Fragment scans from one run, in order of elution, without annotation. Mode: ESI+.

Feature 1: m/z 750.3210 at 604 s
653.312 42
693.347 87
694.353 42
709.379 999
710.381 456
711.381 528
712.378 194
713.380 74

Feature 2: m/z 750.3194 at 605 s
226.953 45
241.107 40
375.684 42
402.788 44
441.302 41
494.564 44
693.341 45
709.088 49
709.380 999
709.857 47
710.382 556
711.378 930
712.381 305
713.387 51
714.058 49
714.379 58
746.835 56

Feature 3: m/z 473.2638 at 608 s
135.003 91
200.954 81
249.069 91
250.081 81
264.274 108
305.130 236
306.131 81
320.858 89
333.015 87
361.193 402
362.198 150
372.888 106
393.302 87
414.789 89
417.254 999
418.257 284
420.267 81
436.715 97
467.298 106
470.350 85
470.553 85
471.329 221

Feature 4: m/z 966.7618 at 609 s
158.959 60
226.951 193
242.915 91
354.911 74
362.926 75
455.489 56
463.207 57
464.231 72
494.566 999
495.299 758
495.572 280
496.301 234
496.570 225
497.300 59
613.735 65
625.264 75
686.714 59
814.689 57
830.720 57
835.282 68
894.853 62
911.561 63

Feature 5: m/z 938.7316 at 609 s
158.963 85
226.953 174
283.154 107
413.266 81
466.262 83
466.535 999
467.536 296
468.545 118
495.300 150
503.251 83
516.446 109
522.598 148
578.275 83
598.413 85
607.700 83
636.869 97
696.771 132
859.916 87
868.248 101
884.718 87
891.754 83
922.767 95

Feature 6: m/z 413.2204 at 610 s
107.972 142
137.130 146
191.102 146
226.958 164
234.898 182
235.130 328
244.926 161
251.957 226
262.914 146
275.926 168
301.143 642
328.743 212
335.311 153
357.206 146
364.222 190
370.391 139
371.164 164
372.819 219
410.475 974
411.213 153
411.309 230
411.480 999

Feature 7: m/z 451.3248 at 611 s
130.913 723
226.955 706
275.929 638
369.820 810
381.295 551
413.274 999
414.267 706

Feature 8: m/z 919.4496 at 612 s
110.010 459
158.976 594
226.954 999
243.949 432
273.156 567
362.928 981
404.480 405
413.269 594
424.916 414
431.915 396
494.567 477
495.301 513
511.803 414
531.235 414
579.264 549
587.078 495
587.970 423
641.262 495
785.854 414
827.746 414
858.550 558
917.575 495

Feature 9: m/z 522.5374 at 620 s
184.884 465
186.971 138
226.947 273
270.277 135
270.316 174
271.339 132
300.069 138
320.863 396
338.836 135
388.853 627
443.076 141
453.204 138
454.953 135
470.046 186
479.932 159
482.273 135
483.791 168
510.776 135
518.520 171
519.799 165
519.980 171
520.575 999

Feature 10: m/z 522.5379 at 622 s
184.894 280
226.948 250
238.914 291
252.878 469
270.312 627
288.914 270
309.942 260
320.869 357
359.236 321
366.901 275
388.850 260
389.860 275
398.922 260
432.759 280
451.362 336
454.838 301
456.829 331
476.224 291
482.169 250
519.311 265
519.562 306
520.584 999

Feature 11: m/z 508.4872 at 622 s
226.958 411
235.132 466
254.307 433
256.265 655
257.267 433
284.293 433
306.894 999
326.348 411
331.871 533
339.915 444
352.791 411
381.186 477
395.364 488
399.276 422
417.159 422
452.546 632
453.435 422
459.841 477
473.515 444
477.138 455
493.564 666
505.319 510

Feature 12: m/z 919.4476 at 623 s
226.954 999
410.478 695
413.263 490
489.795 357
495.578 344
502.216 318
503.249 523
518.232 563
532.237 476
552.260 364
580.252 351
591.258 847
592.258 966
609.266 410
621.298 423
675.602 344
677.300 410
702.881 331
789.988 410
832.532 357
837.215 384
917.590 463

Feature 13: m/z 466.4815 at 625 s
130.004 424
158.963 707
227.960 414
242.288 414
252.083 518
262.882 603
293.247 424
294.943 424
332.818 433
338.331 537
348.709 414
362.931 999
376.251 443
385.094 414
390.263 518
397.246 414
409.217 424
445.888 433
447.339 537
452.782 500
464.328 678
464.385 424

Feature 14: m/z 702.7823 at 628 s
157.057 53
158.968 78
178.207 68
226.953 408
230.150 54
259.921 53
294.939 98
312.301 54
362.927 388
363.937 92
364.925 52
430.916 999
431.923 191
432.926 75
498.902 273
566.889 306
569.390 272
570.387 107
634.874 71
638.845 56
699.801 56
699.948 60

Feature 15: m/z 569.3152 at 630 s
157.883 193
158.966 608
226.871 203
226.952 999
227.951 164
232.894 256
271.031 208
294.939 367
312.322 203
341.260 183
362.927 888
363.933 164
397.985 179
430.914 280
456.841 430
457.262 193
498.899 169
530.529 217
566.366 188
567.276 193
567.593 256
567.632 179

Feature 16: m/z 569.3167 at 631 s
91.059 256
158.963 696
159.038 205
160.962 171
226.950 999
291.111 179
294.937 243
294.963 239
295.953 196
312.952 201
316.877 205
357.168 192
362.924 666
363.919 171
364.938 196
430.915 679
457.253 184
475.253 175
506.732 192
508.355 213
530.525 188
531.519 171

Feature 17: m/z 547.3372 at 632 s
193.015 361
194.017 100
195.026 76
211.015 73
266.148 71
272.866 71
289.920 76
294.158 71
301.862 93
305.140 999
306.142 340
307.145 67
307.194 90
323.155 154
324.157 109
381.295 78
508.548 73
509.319 309
509.536 83
510.322 97
544.407 92
545.446 71

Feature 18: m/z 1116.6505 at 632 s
158.973 70
226.954 224
294.938 74
404.908 77
420.879 63
442.869 77
457.256 70
459.065 63
459.259 80
538.698 65
566.295 77
569.378 999
570.387 344
571.386 246
614.401 70
728.808 74
916.748 65
958.237 82
980.766 75
1050.728 70
1050.773 68
1073.229 65

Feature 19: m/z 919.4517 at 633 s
226.956 434
339.959 166
345.138 169
430.917 188
503.961 182
531.246 310
532.249 239
535.249 201
559.233 179
591.260 999
592.262 728
593.265 166
604.284 160
607.263 185
620.290 176
639.276 275
659.280 236
660.283 163
660.330 163
677.291 444
677.975 188
917.565 220

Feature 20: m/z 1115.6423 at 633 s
158.963 74
216.941 128
226.956 302
289.049 81
298.912 97
332.201 90
352.055 83
362.928 212
369.104 78
430.915 145
457.254 79
458.255 97
569.377 999
570.386 528
571.389 169
572.383 85
661.705 76
702.889 78
982.798 88
1035.196 93
1048.740 74
1065.703 74

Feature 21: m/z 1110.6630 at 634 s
134.998 76
226.950 282
227.963 77
345.109 72
356.915 81
362.921 140
430.911 71
432.842 82
457.250 161
528.261 92
560.516 143
566.887 291
569.377 999
569.479 71
570.382 464
608.504 74
702.870 79
749.065 76
880.837 82
1039.279 86
1055.228 74
1092.248 72

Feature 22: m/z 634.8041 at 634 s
118.106 46
158.966 219
176.968 46
226.954 542
228.977 56
294.942 104
329.952 43
362.927 748
363.930 43
379.928 43
392.220 49
421.243 42
430.915 388
431.912 97
458.259 52
498.901 157
499.134 50
569.379 999
570.391 372
571.378 94
598.889 92
632.448 46

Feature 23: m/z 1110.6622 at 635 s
226.949 342
294.939 72
305.128 81
336.925 69
342.213 84
353.809 69
362.926 161
430.916 166
457.254 105
494.724 69
498.987 74
566.877 71
567.884 107
569.378 999
570.382 433
634.885 84
702.841 87
744.844 77
765.850 92
838.823 89
1012.783 81
1083.701 89

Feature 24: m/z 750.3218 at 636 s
158.966 102
168.966 52
226.952 50
335.227 55
444.809 46
496.355 53
569.384 66
614.461 50
631.414 70
649.941 51
693.339 95
695.347 120
696.341 49
709.380 999
710.380 587
711.374 769
712.378 236
713.398 100
714.393 59
728.825 64
746.840 119
747.844 114

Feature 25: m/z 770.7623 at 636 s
146.119 75
158.964 284
178.875 71
226.954 999
305.894 82
308.850 85
362.750 78
362.931 224
417.030 78
430.762 80
430.913 210
434.895 73
496.914 75
498.898 210
499.046 75
541.802 92
566.891 105
569.379 124
633.509 75
689.174 75
707.648 87
735.703 89

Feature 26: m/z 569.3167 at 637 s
121.032 45
158.966 190
226.953 999
227.960 111
288.921 47
294.941 232
323.279 54
352.892 75
362.734 58
362.929 460
363.931 89
364.931 52
369.165 50
430.915 300
431.921 133
443.236 54
457.253 76
458.248 47
487.819 47
498.901 65
512.109 46
566.216 52

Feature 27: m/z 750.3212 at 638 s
69.044 59
158.967 77
205.002 63
226.953 130
243.949 69
294.943 44
300.125 47
396.322 45
430.912 65
453.020 45
504.225 53
569.373 45
643.820 52
653.318 59
695.345 63
708.129 49
709.377 999
710.385 524
711.378 485
712.380 318
746.835 89
747.842 61

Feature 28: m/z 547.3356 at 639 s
138.968 66
174.940 58
193.015 796
195.026 60
196.767 72
211.028 69
226.952 60
243.942 58
259.026 58
266.281 63
298.351 67
305.141 999
306.141 187
307.141 123
323.151 163
324.152 144
435.273 103
477.233 67
511.316 79
544.542 63
545.559 97
547.338 112

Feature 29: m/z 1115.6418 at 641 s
226.952 272
232.242 70
233.919 80
362.932 176
420.777 78
430.917 123
515.886 67
565.812 72
566.885 67
569.383 999
570.383 392
571.386 96
572.369 88
573.412 93
606.763 83
654.373 82
733.280 70
776.835 102
838.823 80
1006.282 86
1034.710 93
1047.775 72

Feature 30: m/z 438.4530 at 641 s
150.091 612
162.940 661
203.917 677
214.249 758
216.932 564
234.894 661
254.881 580
280.128 612
284.791 999
301.177 677
306.137 661
315.164 612
370.670 886
371.167 854
372.973 725
374.030 854
377.140 677
391.227 661
436.500 919

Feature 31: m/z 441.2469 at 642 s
196.991 65
201.831 67
226.952 207
251.114 67
259.072 65
262.898 61
276.949 106
315.156 100
324.365 62
347.669 74
352.842 82
359.040 65
371.168 213
388.908 75
399.718 71
411.721 77
431.849 68
438.201 61
438.503 999
438.793 64
439.280 111
439.505 464

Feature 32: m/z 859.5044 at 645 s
135.006 51
158.968 62
200.955 51
226.953 193
284.308 56
288.062 56
310.949 55
316.153 56
437.339 55
438.505 68
441.298 999
442.300 708
443.285 87
445.662 55
490.880 56
522.595 68
524.840 64
565.760 75
569.772 56
645.554 62
660.815 89
810.241 54

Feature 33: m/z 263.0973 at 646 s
135.054 70
136.104 56
138.094 87
148.959 56
150.081 53
151.810 70
154.978 50
163.121 61
180.980 44
182.941 50
183.041 59
190.992 59
192.872 60
206.770 64
219.853 53
220.959 59
235.004 74
239.786 53
261.031 146
261.132 999

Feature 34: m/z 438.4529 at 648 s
135.054 467
184.804 607
191.184 504
195.995 467
215.256 700
229.794 467
240.106 532
252.880 439
303.902 439
315.152 999
321.871 486
327.109 430
367.828 523
370.164 430
372.746 476
399.889 457
406.207 439
422.163 570
423.264 486
434.675 514
436.489 598
438.452 794

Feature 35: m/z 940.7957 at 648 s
200.944 94
226.953 233
283.148 92
321.857 86
362.923 250
401.942 90
473.857 96
486.278 96
498.902 103
522.598 999
523.600 440
524.603 248
538.088 85
542.289 90
569.394 109
601.219 94
629.241 94
674.263 86
699.288 267
721.759 88
857.752 115
923.178 90

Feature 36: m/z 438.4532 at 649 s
190.898 623
267.237 647
283.352 658
293.862 576
301.233 576
302.257 599
303.899 588
311.353 611
315.158 917
320.867 940
327.971 717
333.160 599
345.384 576
346.798 588
351.876 658
371.163 999
395.068 682
405.734 599
412.049 599
430.915 588
436.279 741
436.492 752

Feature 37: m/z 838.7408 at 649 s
158.964 145
226.955 999
291.186 93
329.198 71
329.360 77
362.929 193
413.287 84
430.914 111
431.945 74
441.299 127
498.899 124
498.993 77
565.245 109
566.890 421
573.156 72
573.814 96
592.812 71
634.868 117
702.862 215
703.866 75
770.845 71
794.831 92

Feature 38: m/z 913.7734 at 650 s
226.955 182
227.777 84
306.887 80
362.932 140
393.985 82
438.535 77
476.259 99
494.565 999
495.567 378
496.568 243
503.245 140
522.600 122
531.093 85
579.266 140
580.269 104
591.257 352
639.286 85
659.283 126
677.302 150
678.297 122
910.661 84
911.582 107

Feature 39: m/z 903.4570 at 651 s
158.965 182
226.954 999
362.932 227
430.920 188
460.227 192
480.562 201
492.246 195
498.896 227
519.241 394
520.247 489
521.253 294
533.245 167
566.895 242
606.282 446
607.285 238
634.874 504
702.870 329
770.852 465
886.567 314
887.569 184
899.614 158
901.583 162

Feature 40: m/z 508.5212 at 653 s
107.953 193
185.890 203
226.948 474
256.256 175
285.302 244
299.291 180
306.903 198
312.889 207
318.868 198
321.867 193
346.794 175
350.857 203
371.168 180
374.208 253
375.210 189
395.348 212
400.801 216
441.297 999
442.303 442
443.298 285
495.840 184
506.320 193

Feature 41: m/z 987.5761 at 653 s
158.970 111
159.966 105
161.162 95
226.951 107
310.850 103
362.926 171
430.853 117
430.920 165
438.499 161
441.298 999
442.302 439
443.305 147
457.257 199
494.578 101
530.221 101
569.379 860
570.394 439
571.381 205
572.398 99
728.814 101
910.287 105
984.689 105

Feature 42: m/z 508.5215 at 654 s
171.011 133
226.956 140
227.273 166
228.966 177
250.875 147
252.884 199
254.282 173
256.272 147
289.165 192
289.781 144
294.292 217
308.885 140
371.175 236
374.435 162
381.315 144
441.297 999
442.299 833
453.789 158
464.806 136
497.322 151
505.313 177
506.537 140

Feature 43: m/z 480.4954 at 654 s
143.031 77
174.935 72
226.962 72
228.252 87
256.263 76
256.308 71
257.309 69
267.963 60
271.245 69
276.936 72
284.288 69
285.299 64
315.161 113
413.270 71
430.849 65
441.298 999
442.303 383
443.300 72
443.333 67
447.067 62
475.445 62
477.443 69

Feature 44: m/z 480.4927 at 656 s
139.177 64
181.952 60
221.839 56
228.228 118
230.897 74
233.895 56
240.267 61
243.945 64
246.893 61
256.272 128
256.295 63
276.896 60
285.810 57
294.309 93
311.353 63
315.161 59
345.299 61
360.195 64
441.123 57
441.300 999
442.305 228
478.548 60

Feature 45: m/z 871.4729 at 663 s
190.909 89
226.955 481
277.178 90
279.739 79
329.183 92
430.917 154
441.291 237
455.314 150
533.254 451
534.259 122
535.258 112
542.850 90
566.882 217
592.268 575
593.275 999
594.277 318
595.280 104
732.878 79
760.200 85
822.583 100
867.920 109
869.661 104

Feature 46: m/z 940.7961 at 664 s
158.971 88
226.953 405
239.022 80
243.943 88
244.980 94
352.837 90
362.927 109
430.914 174
441.290 143
446.810 99
466.542 131
510.265 87
522.600 999
523.601 441
524.600 158
566.895 180
607.769 82
629.233 135
699.273 95
702.837 88
702.873 151
873.718 85

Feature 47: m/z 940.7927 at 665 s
66.926 89
158.970 92
200.969 103
226.953 587
362.918 124
363.941 92
430.918 146
438.510 148
457.278 92
466.539 131
500.937 94
508.818 89
522.595 999
523.601 790
524.602 142
538.239 89
566.882 161
573.441 109
574.858 105
619.315 105
634.878 131
635.875 118

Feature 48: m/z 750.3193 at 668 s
158.967 102
226.957 216
252.881 78
320.870 120
430.812 76
434.903 83
494.561 104
552.745 81
566.883 102
685.000 79
693.362 88
694.340 107
695.345 89
708.739 109
709.379 999
710.385 462
711.378 444
712.392 212
713.385 146
746.854 101
746.927 141
747.850 157

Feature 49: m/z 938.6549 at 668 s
158.026 100
158.968 125
226.952 556
228.959 106
251.102 119
306.887 94
362.928 158
430.918 285
440.855 98
498.903 104
522.413 98
522.595 999
522.828 114
523.602 545
579.282 102
609.316 108
634.879 233
637.900 98
770.857 127
805.532 121
851.755 106
935.599 123

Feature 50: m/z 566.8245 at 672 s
90.881 45
158.966 343
226.952 999
228.956 54
282.316 59
294.940 302
298.909 43
362.928 877
363.935 59
364.860 42
430.916 636
431.916 97
432.967 43
470.492 43
498.898 81
522.561 51
564.568 55
564.603 72

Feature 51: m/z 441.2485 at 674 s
315.164 63
371.167 41
438.505 999
439.508 742

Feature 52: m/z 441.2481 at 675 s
226.953 65
371.166 43
438.286 40
438.505 999
439.284 58
439.377 43
439.507 765

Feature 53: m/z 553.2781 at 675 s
171.006 42
218.098 42
226.959 61
267.999 50
296.337 50
352.802 43
385.158 77
422.510 48
441.222 77
442.223 50
497.279 999
498.284 361
499.286 87
502.596 40
550.624 131
551.365 58
551.529 42
551.625 73
551.686 42

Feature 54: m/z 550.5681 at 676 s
127.158 52
193.019 40
270.317 43
278.152 41
305.136 43
311.932 42
352.260 44
363.238 63
383.015 47
441.214 93
441.299 43
442.243 54
475.010 41
475.285 82
497.279 999
498.282 251
499.270 41
508.545 42
509.972 50
548.335 42
548.595 44
548.825 50

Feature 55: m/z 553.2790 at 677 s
135.010 92
158.965 82
213.013 67
243.927 62
256.272 62
297.088 69
352.892 94
353.161 67
420.892 90
423.968 82
439.355 64
441.294 80
442.213 64
442.304 123
474.901 66
497.279 999
498.281 304
499.288 110
548.559 72
550.623 235
551.290 69
551.645 135

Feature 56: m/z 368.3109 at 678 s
132.989 45
135.869 54
143.939 46
158.962 42
184.891 85
239.086 41
242.273 40
252.876 89
253.878 52
258.789 45
282.317 999
283.322 263
300.162 53
308.333 185
309.341 47
312.328 61
326.202 50
326.345 342
327.346 177
328.212 47
365.929 50
366.375 57

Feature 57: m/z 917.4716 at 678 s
158.965 252
226.953 464
242.924 234
438.502 245
441.301 370
494.566 255
503.242 525
521.251 248
523.604 259
579.265 999
591.261 575
592.269 230
606.238 237
607.251 460
608.251 255
613.219 223
638.269 245
639.275 579
677.297 284
789.994 255
858.555 241
885.547 313

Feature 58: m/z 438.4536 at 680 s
61.091 441
146.116 414
159.969 450
167.031 486
172.961 486
175.914 405
200.953 405
214.255 405
226.949 396
242.285 864
285.265 387
301.174 612
313.178 423
326.398 396
344.086 396
371.163 999
376.966 495
378.386 540
388.187 432
410.233 405
421.373 405
434.095 432

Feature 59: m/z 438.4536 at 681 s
158.964 309
201.764 309
210.751 303
214.255 571
223.279 381
226.952 440
229.071 410
229.738 404
284.822 339
301.176 500
304.375 291
307.125 279
312.735 321
315.159 381
339.883 315
349.238 297
368.215 333
368.987 404
371.073 297
371.164 999
391.146 297
409.420 291

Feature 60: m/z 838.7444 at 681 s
158.926 87
158.966 169
226.954 999
294.950 135
298.978 83
362.931 370
364.933 99
422.868 95
430.914 311
432.922 89
498.901 148
514.745 85
566.891 326
569.386 87
583.439 91
634.885 207
702.864 607
702.992 99
703.905 87
704.904 199
751.767 85
770.844 112

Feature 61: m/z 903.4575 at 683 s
226.953 999
362.929 394
430.912 326
460.222 132
492.258 131
498.904 136
499.898 116
519.237 157
520.244 528
521.254 139
566.897 249
591.263 132
594.295 185
606.277 194
607.284 249
634.876 464
702.867 421
770.857 394
885.550 172
886.547 208
887.570 172
901.576 321

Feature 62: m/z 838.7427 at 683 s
83.062 72
158.968 99
165.130 53
226.952 999
227.960 62
293.970 61
294.933 85
305.132 57
305.174 53
307.072 55
325.229 56
362.925 230
363.971 56
430.918 148
565.248 76
566.892 298
600.498 56
634.868 139
635.877 73
702.863 246
703.745 74
835.707 72

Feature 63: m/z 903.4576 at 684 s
226.953 999
362.926 147
447.230 102
461.228 145
492.251 161
493.263 118
505.213 147
515.238 155
516.260 102
519.244 295
520.245 374
521.257 153
533.253 147
566.891 154
575.264 185
593.278 111
606.281 218
635.292 133
702.862 120
770.849 131
885.545 129
901.567 104

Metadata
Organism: Cyanobacteria
Mass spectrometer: maXis
Preparation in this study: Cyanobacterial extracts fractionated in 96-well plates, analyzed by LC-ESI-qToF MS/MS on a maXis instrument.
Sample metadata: method: LC-ESI-qToF MS/MS, maXis
Dataset: Cyanobacteria
